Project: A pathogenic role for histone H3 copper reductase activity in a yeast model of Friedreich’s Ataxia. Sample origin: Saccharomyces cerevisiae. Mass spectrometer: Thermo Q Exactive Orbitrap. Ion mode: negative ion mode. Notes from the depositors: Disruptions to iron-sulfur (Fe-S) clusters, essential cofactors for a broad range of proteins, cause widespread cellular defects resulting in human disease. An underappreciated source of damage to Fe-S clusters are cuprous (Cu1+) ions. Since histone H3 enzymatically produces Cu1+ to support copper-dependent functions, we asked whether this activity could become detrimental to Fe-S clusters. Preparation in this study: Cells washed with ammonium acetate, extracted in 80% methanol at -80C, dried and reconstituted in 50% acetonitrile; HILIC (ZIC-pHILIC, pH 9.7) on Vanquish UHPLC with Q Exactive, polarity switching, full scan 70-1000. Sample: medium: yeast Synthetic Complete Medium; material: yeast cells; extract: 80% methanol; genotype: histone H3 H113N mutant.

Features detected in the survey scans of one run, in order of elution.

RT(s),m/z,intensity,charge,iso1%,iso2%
15,158.0452,1.9e4,-,-,-
19,85.9983,1.8e4,-,-,-
32,115.0024,8.4e4,-,-,-
32,166.0824,2.7e4,-,-,-
38,167.0528,3.8e4,-,-,-
42,182.8978,4.7e4,-,-,-
55,183.0281,3.8e4,-,-,-
61,105.9347,1.7e4,-,-,-
64,182.9990,2.2e4,-,-,-
64,132.9282,1.7e4,-,-,-
64,118.0357,1.6e4,-,-,-
67,166.0291,5.0e4,-,-,-
67,167.0527,3.9e4,-,-,-
67,128.0540,3.2e4,-,-,-
74,166.0784,4.5e4,-,-,-
74,128.0302,4.2e4,-,-,-
74,135.0302,2.0e4,-,-,-
77,182.9561,5.1e4,-,-,-
77,166.0476,3.3e4,-,-,-
80,115.0024,8.4e4,-,-,-
87,714.5077,1.4e6,1,45,-
90,255.3375,1.5e6,-,-,-
90,818.5550,1.4e6,1,53,-
90,325.2740,9.2e5,-,-,-
90,387.1849,4.7e5,-,-,-
90,283.2332,4.5e5,-,-,-
90,325.1654,3.5e5,-,-,-
90,730.4667,3.3e5,-,-,-
92,417.2103,1.6e6,1,33,-
92,336.3266,1.6e6,1,25,-
92,309.2797,1.4e6,-,-,-
92,656.5010,1.3e6,-,-,-
92,279.1631,1.3e6,-,-,-
92,374.1604,1.3e6,-,-,-
92,327.2904,1.3e6,-,-,-
92,725.4249,1.2e6,1,36,-
92,309.1740,1.2e6,-,-,-
92,433.1553,1.2e6,1,29,-
92,183.0102,1.1e6,-,-,-
92,371.3164,9.9e5,-,-,-
